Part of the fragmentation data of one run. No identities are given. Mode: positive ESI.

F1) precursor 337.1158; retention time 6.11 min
87.0507 90 / 110.9756 51 / 163.0054 49 / 217.1369 80 / 276.9737 49 / 294.1363 59 / 314.3237 53 / 319.1568 65 / 335.1625 63 / 335.2183 100

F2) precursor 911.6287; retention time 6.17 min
104.1028 12 / 459.2589 9 / 518.3218 21 / 519.3434 14 / 561.3664 8 / 635.1538 8 / 791.1829 8 / 907.6668 11 / 909.5803 8 / 911.6273 100

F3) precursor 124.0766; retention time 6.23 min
81.0573 35 / 83.0597 100

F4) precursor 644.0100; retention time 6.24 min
203.0003 5 / 281.0433 5 / 313.2722 7 / 317.0625 14 / 448.0533 5 / 459.2338 4 / 473.1219 5 / 518.3301 8 / 624.1442 6 / 644.0115 100

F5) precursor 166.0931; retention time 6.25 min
84.9592 23 / 95.0496 17 / 107.0103 12 / 124.0846 100 / 125.0706 25 / 125.0887 22 / 125.9861 15 / 150.0644 16 / 151.0201 17 / 162.0056 25

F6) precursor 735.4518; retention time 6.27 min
140.0701 10 / 184.0740 76 / 282.2803 10 / 338.0779 9 / 395.9290 9 / 440.1837 9 / 560.6812 13 / 582.9935 9 / 732.4142 9 / 735.4435 100

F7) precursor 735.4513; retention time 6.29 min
124.9970 11 / 184.0724 59 / 337.9039 8 / 413.2341 7 / 506.9694 7 / 511.1931 8 / 529.0900 8 / 542.3134 7 / 733.5917 7 / 735.4473 100

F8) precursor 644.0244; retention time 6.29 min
106.0511 31 / 173.0265 58 / 181.0933 34 / 202.1102 55 / 317.0627 100 / 412.3124 52 / 518.3295 42 / 543.1577 31 / 608.2244 33 / 642.1724 35

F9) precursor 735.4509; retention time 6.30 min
179.1045 10 / 184.0719 45 / 280.8517 8 / 500.9978 9 / 519.3531 10 / 689.4336 14 / 703.3969 9 / 714.2878 8 / 732.4846 13 / 735.4565 100

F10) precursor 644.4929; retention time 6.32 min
98.9851 42 / 122.0636 41 / 133.0896 44 / 173.0209 40 / 188.0984 30 / 317.0648 100 / 345.2331 48 / 346.2372 45 / 447.9607 30 / 644.4912 31

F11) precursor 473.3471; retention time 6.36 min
109.0662 8 / 200.0679 7 / 210.1129 8 / 218.0881 6 / 267.0997 6 / 270.9809 6 / 345.0045 6 / 462.2417 6 / 471.3234 9 / 473.3428 100

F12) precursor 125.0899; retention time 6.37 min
83.0587 100 / 84.9569 31 / 107.0527 25

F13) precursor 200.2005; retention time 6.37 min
83.0821 14 / 84.0792 14 / 132.9591 7 / 141.0455 10 / 141.9939 11 / 154.9646 8 / 156.9699 12 / 178.1035 10 / 178.9603 7 / 200.1984 100

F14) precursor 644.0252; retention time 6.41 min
142.0244 41 / 165.0954 49 / 216.0516 41 / 317.0665 100 / 341.3365 51 / 505.8240 46 / 513.9574 66 / 526.2932 47 / 611.5675 42 / 622.4578 53

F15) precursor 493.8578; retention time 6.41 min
104.1063 39 / 121.9925 4 / 125.0004 11 / 125.1295 4 / 141.0924 5 / 166.0670 4 / 175.1232 4 / 184.0727 100 / 478.3271 11 / 479.3152 4

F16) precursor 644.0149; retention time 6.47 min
85.0312 8 / 98.9841 8 / 206.0999 7 / 219.1324 8 / 278.9089 8 / 317.0721 13 / 341.3039 14 / 465.2360 8 / 641.3917 9 / 644.0114 100

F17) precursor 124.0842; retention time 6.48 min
107.0611 1 / 124.0868 100

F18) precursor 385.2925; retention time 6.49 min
148.1076 5 / 212.9914 5 / 237.0481 6 / 247.2104 6 / 247.9360 5 / 286.9355 7 / 317.8978 5 / 327.1330 5 / 373.2476 5 / 385.2939 100

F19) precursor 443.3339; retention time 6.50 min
123.0448 9 / 176.0876 8 / 209.0427 8 / 254.9924 7 / 297.2248 10 / 306.9564 7 / 373.0207 8 / 404.1478 8 / 424.9914 7 / 443.3343 100

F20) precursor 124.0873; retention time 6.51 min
83.0632 3 / 124.0860 100

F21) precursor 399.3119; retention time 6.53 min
101.0928 7 / 115.9585 9 / 116.9682 7 / 133.9707 7 / 173.0804 7 / 194.8905 5 / 268.9047 8 / 357.0059 8 / 359.2783 8 / 399.3128 100

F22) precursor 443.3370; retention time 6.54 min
81.0643 6 / 90.9787 6 / 101.0647 9 / 154.0182 10 / 158.9618 7 / 193.1439 6 / 226.2184 6 / 353.8860 6 / 426.2584 7 / 443.3354 100

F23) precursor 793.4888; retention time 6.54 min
87.0435 9 / 145.0903 7 / 177.1116 9 / 484.9728 6 / 536.5307 9 / 563.2772 6 / 736.0755 6 / 747.4695 9 / 789.5391 16 / 793.4915 100

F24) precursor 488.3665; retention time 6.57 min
110.0705 21 / 123.0709 20 / 236.2361 23 / 304.9206 27 / 349.9657 21 / 364.9210 21 / 377.0696 21 / 478.7667 18 / 486.1881 26 / 488.3652 100

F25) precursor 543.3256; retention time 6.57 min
130.0484 51 / 131.0689 72 / 179.1064 66 / 226.8492 81 / 327.1272 72 / 356.9328 51 / 393.9760 68 / 404.8144 72 / 471.4857 68 / 497.3064 100

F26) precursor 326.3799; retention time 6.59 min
78.0039 7 / 104.1084 9 / 164.9901 6 / 184.1919 7 / 191.1017 8 / 237.1086 10 / 253.0925 6 / 309.2716 11 / 310.3134 9 / 326.3754 100

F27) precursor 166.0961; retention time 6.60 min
102.9707 8 / 124.0865 100 / 125.0915 9 / 148.0498 6 / 150.0663 5 / 166.0965 74

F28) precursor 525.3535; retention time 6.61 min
173.0187 24 / 309.3018 15 / 327.1995 30 / 341.3025 62 / 342.2789 22 / 342.3059 16 / 421.2654 19 / 509.4097 29 / 522.3686 19 / 525.3481 100

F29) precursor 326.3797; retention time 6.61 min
87.0453 87 / 95.0123 87 / 111.0800 84 / 175.1084 100 / 178.0609 59 / 186.2236 94 / 268.3029 53 / 282.9734 59 / 302.0676 78 / 307.1877 56

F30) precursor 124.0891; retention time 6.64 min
83.0606 1 / 102.0187 1 / 122.0836 2 / 124.0864 100

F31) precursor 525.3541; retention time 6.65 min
106.0505 13 / 184.0755 17 / 214.0627 13 / 327.2020 37 / 339.2867 13 / 341.3039 57 / 353.3091 13 / 354.3064 21 / 509.4067 22 / 525.3524 100

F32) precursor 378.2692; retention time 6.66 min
85.0658 68 / 109.1009 90 / 110.9029 68 / 133.9682 85 / 195.1241 70 / 195.9727 90 / 233.0410 100 / 265.1782 68 / 293.1335 68 / 376.3199 65

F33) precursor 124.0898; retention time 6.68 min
84.0449 2 / 84.9570 1 / 107.0639 2 / 124.0868 100

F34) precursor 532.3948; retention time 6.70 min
90.9800 13 / 144.0765 12 / 146.9793 11 / 164.0136 18 / 165.0158 18 / 198.9807 17 / 476.0570 11 / 511.3527 14 / 529.4190 12 / 532.3917 100

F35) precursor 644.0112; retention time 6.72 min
168.0333 10 / 279.0366 14 / 294.2367 10 / 472.3372 9 / 477.8064 9 / 524.0893 9 / 553.8278 8 / 628.4016 8 / 642.4138 9 / 644.0128 100

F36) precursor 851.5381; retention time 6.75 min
87.0436 12 / 176.0885 6 / 244.2237 6 / 321.0495 7 / 429.2493 8 / 763.5019 6 / 806.5188 13 / 847.5638 10 / 848.5662 7 / 851.5348 100

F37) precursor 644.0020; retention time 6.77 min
86.0957 11 / 162.1039 10 / 169.0412 9 / 245.0429 10 / 257.0951 10 / 286.9804 9 / 429.8873 10 / 600.4510 12 / 641.9703 10 / 644.0093 100

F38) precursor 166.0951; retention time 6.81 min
81.0408 8 / 82.0239 7 / 108.0409 7 / 108.0552 7 / 124.0870 68 / 125.0777 9 / 135.0396 8 / 150.0661 8 / 151.0122 7 / 166.0979 100

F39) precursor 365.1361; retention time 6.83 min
81.0610 8 / 158.9585 7 / 179.0176 11 / 189.1001 7 / 194.0652 9 / 279.1118 8 / 301.1426 14 / 346.3212 7 / 363.2016 11 / 365.1327 100

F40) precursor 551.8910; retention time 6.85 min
117.0900 100 / 176.1291 45 / 184.0698 48 / 186.1211 42 / 189.0831 45 / 331.7267 74 / 389.2346 45 / 462.2613 60 / 502.0718 43 / 544.3848 60

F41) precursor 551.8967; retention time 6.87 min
100.0895 42 / 117.0894 100 / 124.9991 33 / 186.1243 68 / 291.2108 60 / 303.9659 37 / 312.9289 35 / 328.7501 34 / 349.2642 42 / 543.3847 35

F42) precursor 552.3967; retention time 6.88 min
117.0906 100 / 133.0913 39 / 138.9946 36 / 184.0759 82 / 186.1242 61 / 198.9822 34 / 215.1402 34 / 291.2115 33 / 522.3008 32 / 546.0858 36

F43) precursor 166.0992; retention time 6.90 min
83.0607 4 / 107.0885 7 / 123.0951 4 / 123.9264 8 / 124.0852 100 / 125.0736 15 / 126.0066 4 / 138.0905 5 / 149.0713 6 / 166.0960 62

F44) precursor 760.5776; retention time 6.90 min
146.9800 7 / 184.0722 100 / 185.0696 8 / 204.0854 10 / 262.1180 6 / 281.1288 6 / 475.1617 12 / 584.2711 6 / 758.5082 8 / 760.5842 40

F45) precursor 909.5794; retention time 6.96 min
87.0409 17 / 140.0761 11 / 655.0962 11 / 805.5312 15 / 863.5645 16 / 863.6001 14 / 864.5709 15 / 905.6352 22 / 906.5939 15 / 909.5707 100

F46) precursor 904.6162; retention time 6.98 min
157.1177 74 / 236.9895 79 / 282.1086 74 / 337.0974 71 / 499.2504 66 / 507.1451 100 / 532.1299 92 / 592.3314 68 / 782.6069 84 / 870.9513 84

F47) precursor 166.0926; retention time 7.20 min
81.0404 9 / 84.0438 21 / 124.0852 100 / 126.0736 21 / 132.0423 10 / 143.9946 7 / 148.0943 10

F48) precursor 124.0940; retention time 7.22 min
82.0566 37 / 83.0553 33 / 107.0594 100

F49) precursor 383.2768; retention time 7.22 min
109.1020 7 / 139.0380 7 / 140.1767 7 / 235.1306 7 / 295.0296 8 / 340.1604 8 / 365.1837 6 / 381.1361 9 / 381.3264 8 / 383.2738 100

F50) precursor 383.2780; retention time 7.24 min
154.9449 5 / 169.0863 5 / 234.1783 6 / 237.1150 6 / 279.9836 6 / 292.2719 5 / 335.1887 5 / 358.2691 9 / 381.1183 5 / 383.2752 100

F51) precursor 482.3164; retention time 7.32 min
139.0079 9 / 142.0281 12 / 216.1553 13 / 310.3096 18 / 313.2794 15 / 341.3062 100 / 341.6936 10 / 342.3121 23 / 464.3327 11 / 467.3057 11

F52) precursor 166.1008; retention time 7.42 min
83.0588 6 / 84.0475 4 / 124.0865 100 / 125.0735 14 / 150.9907 5 / 166.0972 85

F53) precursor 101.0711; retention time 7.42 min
83.0859 22 / 101.0706 100

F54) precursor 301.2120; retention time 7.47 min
89.0570 11 / 222.2226 7 / 225.8956 10 / 232.7913 7 / 256.1241 7 / 257.0761 7 / 258.2520 24 / 267.1589 8 / 276.2658 14 / 301.2106 100

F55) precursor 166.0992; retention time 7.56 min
81.0416 4 / 84.9601 4 / 107.0454 5 / 107.0634 4 / 124.0873 72 / 125.0888 7 / 148.0829 3 / 149.0714 9 / 166.0981 100

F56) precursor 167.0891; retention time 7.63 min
124.0873 100 / 125.0745 7 / 127.0529 6 / 136.0834 6 / 150.0354 10 / 161.9916 3

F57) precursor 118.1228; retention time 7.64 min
94.9431 41 / 118.1210 100

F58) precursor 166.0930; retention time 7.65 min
81.0683 6 / 84.0413 6 / 116.9311 6 / 121.0810 7 / 124.0599 8 / 124.0855 100 / 125.0879 23 / 146.0993 7 / 148.0874 5 / 149.0707 5

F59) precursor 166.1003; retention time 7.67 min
84.0425 5 / 107.0613 4 / 110.0687 5 / 124.0859 100 / 125.0710 7 / 149.0702 5 / 155.1823 7 / 166.0964 92

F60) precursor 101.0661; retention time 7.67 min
83.0863 100

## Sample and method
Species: Homo sapiens
Mass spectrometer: impact
Material: feces
Extract: ethanol-water (9:1)
Clinical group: healthy
Time: day 0
Method: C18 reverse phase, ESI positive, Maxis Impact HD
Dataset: Malawi Legume Study
Tags: Stool, metabolomics
Repository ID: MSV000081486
